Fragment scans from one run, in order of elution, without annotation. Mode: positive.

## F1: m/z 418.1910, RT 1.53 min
25-100%: 136.999; 194.062; 418.191. 5-25%: 138.003; 195.066; 208.079; 265.141; 282.168. 0-5%: 283.174.

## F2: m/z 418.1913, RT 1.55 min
25-100%: 136.999; 194.062; 418.191. 5-25%: 195.066; 208.079; 265.142; 282.169. 0-5%: 138.003; 283.172.

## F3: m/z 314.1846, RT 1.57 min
25-100%: 314.184. 5-25%: 86.067; 97.038; 98.032; 116.043; 121.071; 130.976; 239.147; 250.165; 265.083.

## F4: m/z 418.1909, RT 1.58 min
25-100%: 136.999; 194.062; 418.191. 5-25%: 195.066; 208.079; 265.140; 282.168. 0-5%: 138.002.

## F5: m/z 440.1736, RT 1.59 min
25-100%: 304.151; 440.173. 5-25%: 158.983; 168.127; 305.153. 0-5%: 86.066; 206.997; 306.154; 337.192.

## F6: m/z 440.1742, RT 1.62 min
25-100%: 304.151; 440.175. 5-25%: 158.986; 168.126; 305.158. 0-5%: 306.161.

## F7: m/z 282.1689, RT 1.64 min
25-100%: 137.000; 194.061. 5-25%: 72.050; 112.087; 138.004; 208.080; 265.140. 0-5%: 81.038; 191.098; 195.066; 206.055.

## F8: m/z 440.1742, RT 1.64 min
25-100%: 304.151; 305.154; 440.173. 5-25%: 158.985; 168.126. 0-5%: 258.128.

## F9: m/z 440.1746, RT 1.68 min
25-100%: 304.152; 305.155; 440.173. 5-25%: 158.985; 168.126. 0-5%: 277.101; 306.157.

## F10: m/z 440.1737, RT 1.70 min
25-100%: 304.151; 440.173. 5-25%: 158.985; 168.126; 305.156. 0-5%: 212.008.

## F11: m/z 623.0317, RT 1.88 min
25-100%: 477.985; 540.003; 558.015; 623.032. 5-25%: 289.930; 291.927; 331.944; 351.953; 393.963; 413.969; 415.966; 455.984; 475.989; 541.007. 0-5%: 125.966; 269.923; 329.948; 333.939; 373.956; 457.976; 478.987.

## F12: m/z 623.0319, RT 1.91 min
25-100%: 477.984; 540.004; 558.014; 623.031. 5-25%: 289.931; 331.943; 351.951; 393.964; 413.970; 415.965; 455.983; 475.990; 541.006. 0-5%: 352.937; 457.978; 478.976.

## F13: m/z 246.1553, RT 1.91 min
25-100%: 84.998; 86.067. 5-25%: 87.070; 144.079; 174.969; 187.077; 246.152. 0-5%: 158.976.

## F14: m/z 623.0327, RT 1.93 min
25-100%: 477.985; 540.005; 558.015; 623.032. 5-25%: 289.929; 331.945; 351.950; 393.964; 413.972; 415.965; 455.983; 475.989; 541.008. 0-5%: 287.938; 291.927; 353.947; 373.960; 395.959; 457.977.

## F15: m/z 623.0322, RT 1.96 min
25-100%: 477.985; 540.005; 558.014; 623.031. 5-25%: 289.928; 331.944; 351.951; 393.964; 413.971; 415.967; 455.982; 475.990; 541.005. 0-5%: 125.965; 269.924; 291.927; 333.941; 353.945; 373.954; 457.982; 478.987.

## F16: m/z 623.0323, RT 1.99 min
25-100%: 477.986; 540.003; 558.015; 623.031. 5-25%: 331.943; 351.950; 393.964; 413.970; 415.968; 455.983; 457.980; 475.990; 541.006. 0-5%: 289.930; 291.926; 353.943; 395.960.

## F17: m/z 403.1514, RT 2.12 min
25-100%: 403.148. 5-25%: 162.037; 189.100; 333.068; 335.091. 0-5%: 114.029; 137.000; 157.109; 230.124; 271.101.

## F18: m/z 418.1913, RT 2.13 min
25-100%: 136.999; 194.062; 418.192. 5-25%: 195.066; 265.145; 282.168; 401.171. 0-5%: 208.077; 416.166.

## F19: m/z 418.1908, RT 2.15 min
25-100%: 137.000; 194.062. 5-25%: 161.070; 195.070; 208.079; 265.140; 282.169; 416.175; 418.190. 0-5%: 112.087; 131.027; 229.100; 283.168; 400.177.

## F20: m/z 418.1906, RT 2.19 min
25-100%: 136.999; 194.061. 5-25%: 86.067; 138.004; 140.043; 195.063; 208.079; 265.142; 282.167; 283.171; 327.086; 345.101; 416.171; 418.187. 0-5%: 112.086; 143.094; 158.100; 201.107; 209.080; 214.998; 245.033; 268.043; 282.138; 357.106; 416.226.

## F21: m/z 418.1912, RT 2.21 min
25-100%: 136.999; 194.062; 282.167; 418.193. 5-25%: 72.048; 138.003; 164.053; 166.031; 195.065; 208.079; 265.141; 266.142; 283.173. 0-5%: 112.085; 130.025; 138.031; 139.028; 143.094; 171.092; 172.036; 186.103; 192.047; 193.079; 207.087; 227.090; 237.108; 239.074; 295.063.

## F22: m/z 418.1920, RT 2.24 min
25-100%: 136.999; 194.062; 418.190. 5-25%: 193.077; 195.065; 208.077; 265.139; 282.170; 283.166. 0-5%: 139.067; 143.099; 166.050; 181.073; 193.027; 209.075; 233.078; 373.142.

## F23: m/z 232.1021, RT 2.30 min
25-100%: 112.048; 172.077. 5-25%: 70.035; 94.034; 128.046; 154.065; 173.079; 191.075. 0-5%: 68.017; 95.039; 125.032.

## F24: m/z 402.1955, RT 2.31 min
25-100%: 121.003; 136.999; 178.066; 194.062; 402.195. 5-25%: 179.069; 192.083; 195.065; 208.080; 249.145; 265.140; 266.173; 282.167. 0-5%: 122.006; 138.003.

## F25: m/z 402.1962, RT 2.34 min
25-100%: 121.002; 136.999; 178.067; 194.062; 402.194. 5-25%: 179.069; 192.082; 195.064; 208.081; 249.143; 266.171; 282.165; 304.143; 368.159; 386.169. 0-5%: 84.051; 138.004; 150.031; 265.143; 267.171; 297.109.

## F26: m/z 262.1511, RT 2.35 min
25-100%: 102.027; 148.038. 5-25%: 84.015; 116.044; 118.024; 119.008; 120.054. 0-5%: 70.034; 79.027; 112.012; 130.025; 130.043; 133.077; 148.073; 149.041.

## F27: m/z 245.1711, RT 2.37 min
25-100%: 86.066. 5-25%: 69.037; 79.023; 84.051; 87.070; 118.051; 147.092. 0-5%: 70.035; 81.039; 96.020; 107.021; 113.007; 121.038; 129.042; 131.065; 137.071; 138.988; 140.960; 184.079.

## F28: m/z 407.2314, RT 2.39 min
25-100%: 164.084; 230.124; 277.178; 323.186. 5-25%: 69.039; 86.067; 120.054; 132.079; 146.069; 152.047; 171.065; 176.045; 194.099; 196.115; 210.091; 212.111; 213.105; 216.052; 224.118; 239.106; 245.171; 249.068; 253.107; 324.187; 337.198; 371.209; 376.143; 405.165.

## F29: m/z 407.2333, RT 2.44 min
25-100%: 164.085; 196.114; 212.112; 230.122; 323.186; 353.198; 371.209. 5-25%: 86.068; 126.029; 128.082; 144.044; 165.090; 168.080; 194.099; 210.093; 213.113; 222.063; 231.126; 243.097; 245.172; 258.118; 276.131; 277.178; 324.186; 325.204; 354.200; 388.184; 389.224.

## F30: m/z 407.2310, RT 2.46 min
25-100%: 120.055; 164.083; 210.093; 212.110; 230.122; 323.186. 5-25%: 86.066; 96.015; 101.033; 122.034; 138.031; 156.044; 192.083; 193.088; 194.099; 196.114; 201.102; 231.124; 233.152; 248.135; 255.150; 276.135; 324.192; 325.196; 353.201; 371.211; 391.191; 405.159.

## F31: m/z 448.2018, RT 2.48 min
25-100%: 167.013; 224.075; 282.169; 448.202. 5-25%: 136.999; 168.017; 208.078; 224.019; 225.079; 265.143; 283.172. 0-5%: 84.051; 129.114; 154.026; 194.061; 195.990; 219.114; 225.022; 284.172; 297.133; 312.181; 342.147; 445.194.

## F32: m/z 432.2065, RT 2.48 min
25-100%: 136.999; 151.016; 194.063. 5-25%: 86.066; 173.109; 195.067; 208.080; 209.083; 222.095; 265.144; 282.167; 296.186; 432.206. 0-5%: 112.087; 138.005; 178.065; 183.064; 186.104; 198.059; 201.104; 202.050; 211.088; 215.087; 279.157; 288.074; 341.164; 429.205; 430.183.

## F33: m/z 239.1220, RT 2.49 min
25-100%: 119.035; 133.052; 175.103; 221.113. 5-25%: 84.014; 86.066; 91.026; 93.040; 106.039; 107.036; 109.041; 121.037; 176.111; 222.114. 0-5%: 86.033; 103.024; 110.950; 119.061; 120.041; 122.033; 126.984; 132.055; 151.050; 153.055; 155.037; 184.997; 215.050; 237.088.

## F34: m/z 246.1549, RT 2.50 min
25-100%: 103.011; 132.041. 5-25%: 84.998; 86.029; 86.067; 91.025; 102.026; 119.060. 0-5%: 67.023; 107.058; 114.030; 133.044; 140.067.

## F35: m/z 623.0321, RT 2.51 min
25-100%: 477.985; 540.004; 623.031. 5-25%: 331.945; 393.963; 413.970; 415.968; 455.982; 475.988; 541.010; 558.014. 0-5%: 289.932; 333.940; 351.948; 373.957; 457.977.

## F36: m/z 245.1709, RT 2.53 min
25-100%: 86.066; 132.042. 5-25%: 86.030; 103.011; 132.077. 0-5%: 69.038; 87.072; 95.056; 104.016; 105.040; 121.077; 133.038; 133.075; 140.084; 147.094; 169.052; 226.133.

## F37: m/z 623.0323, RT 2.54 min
25-100%: 477.984; 540.004; 558.016; 623.031. 5-25%: 289.933; 331.944; 351.950; 393.964; 413.969; 415.966; 455.982; 475.990; 541.008. 0-5%: 125.968; 291.926; 311.936; 457.979.

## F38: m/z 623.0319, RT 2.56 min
25-100%: 477.986; 540.003; 558.016; 623.032. 5-25%: 289.930; 331.943; 351.952; 393.961; 413.969; 415.966; 455.982; 475.990; 541.006. 0-5%: 269.922; 311.936; 353.948; 373.956; 457.978.

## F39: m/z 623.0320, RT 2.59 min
25-100%: 477.986; 540.004; 558.015; 623.032. 5-25%: 289.932; 331.944; 351.951; 393.964; 413.970; 415.967; 455.983; 457.978; 475.990; 541.007. 0-5%: 290.915; 478.985.

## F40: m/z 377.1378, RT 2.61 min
25-100%: 243.072; 377.136. 5-25%: 172.066; 198.048; 200.062; 216.057; 244.074. 0-5%: 359.129.

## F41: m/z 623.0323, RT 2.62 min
25-100%: 477.985; 540.004; 623.031. 5-25%: 289.931; 331.943; 351.951; 393.963; 413.970; 415.966; 455.983; 475.988; 541.010; 558.016. 0-5%: 353.947; 395.960; 457.976.

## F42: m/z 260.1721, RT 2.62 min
25-100%: 84.998; 218.067. 5-25%: 84.012; 109.038; 116.006; 130.042; 131.053; 138.034; 141.918; 144.077; 152.048; 171.022; 194.137; 201.092; 202.088; 206.063; 219.080; 233.088; 234.097; 260.172.

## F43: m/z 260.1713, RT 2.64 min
25-100%: 84.998. 5-25%: 138.031; 144.078; 201.094; 202.096; 260.171. 0-5%: 86.001.

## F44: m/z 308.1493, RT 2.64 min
25-100%: 136.999; 155.096; 172.124. 5-25%: 113.044; 156.099. 0-5%: 173.127.

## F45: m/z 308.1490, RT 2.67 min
25-100%: 137.000; 155.096; 172.124. 5-25%: 113.044; 156.098. 0-5%: 138.006; 140.010; 173.124; 207.131; 225.141.

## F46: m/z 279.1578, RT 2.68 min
25-100%: 86.067; 120.055. 5-25%: 69.037; 81.041; 91.025; 95.056; 102.026; 105.043; 107.056; 117.040; 121.015; 129.042; 130.042; 135.060; 137.002; 149.000; 149.038; 151.040; 160.053; 166.065; 176.048; 178.053; 179.102; 182.067; 195.080; 233.117; 234.131; 235.123.

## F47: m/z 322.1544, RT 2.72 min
25-100%: 304.143; 322.155. 5-25%: 149.061; 193.055; 276.147; 305.146. 0-5%: 306.150.

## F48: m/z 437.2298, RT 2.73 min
25-100%: 437.229. 5-25%: 137.000; 213.108. 0-5%: 72.047; 110.044; 120.053; 129.075; 136.050; 164.087; 166.066; 172.043; 177.076; 185.071; 194.063; 197.111; 214.053; 230.119; 246.095; 262.150; 267.141; 290.146; 295.123; 306.138; 357.170; 393.160; 395.159; 405.153; 435.165.

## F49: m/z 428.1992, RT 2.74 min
25-100%: 104.079; 184.054. 5-25%: 70.032; 103.012; 116.043; 120.054; 129.076; 136.999; 167.065; 180.045; 185.067; 186.081; 187.013; 211.052; 229.141; 242.083; 245.121; 253.087; 261.156; 273.107; 283.101; 288.094; 309.175; 410.189; 412.207; 425.186; 425.223; 426.181.

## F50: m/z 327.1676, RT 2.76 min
25-100%: 327.169. 5-25%: 72.048; 84.054; 110.045; 113.044; 115.063; 133.077; 134.036; 142.026; 148.015; 152.047; 173.079; 197.058; 213.021; 213.066; 219.056; 227.028; 229.095; 229.122; 231.039; 265.141; 270.062; 297.168; 310.125; 325.153; 325.196. 0-5%: 120.056; 125.073.

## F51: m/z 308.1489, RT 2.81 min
25-100%: 136.999; 155.096. 5-25%: 127.061; 156.098; 172.123; 194.062.

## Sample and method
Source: Ramaria leptoformosa
Mass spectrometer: impact HD
Material: mushroom fruiting body tissue
Extract: methanol
Setting: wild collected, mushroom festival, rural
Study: Mount Pisgah Mushrooms 2019 Samples
Tags: Mushrooms, Mount Pisgah
Accession: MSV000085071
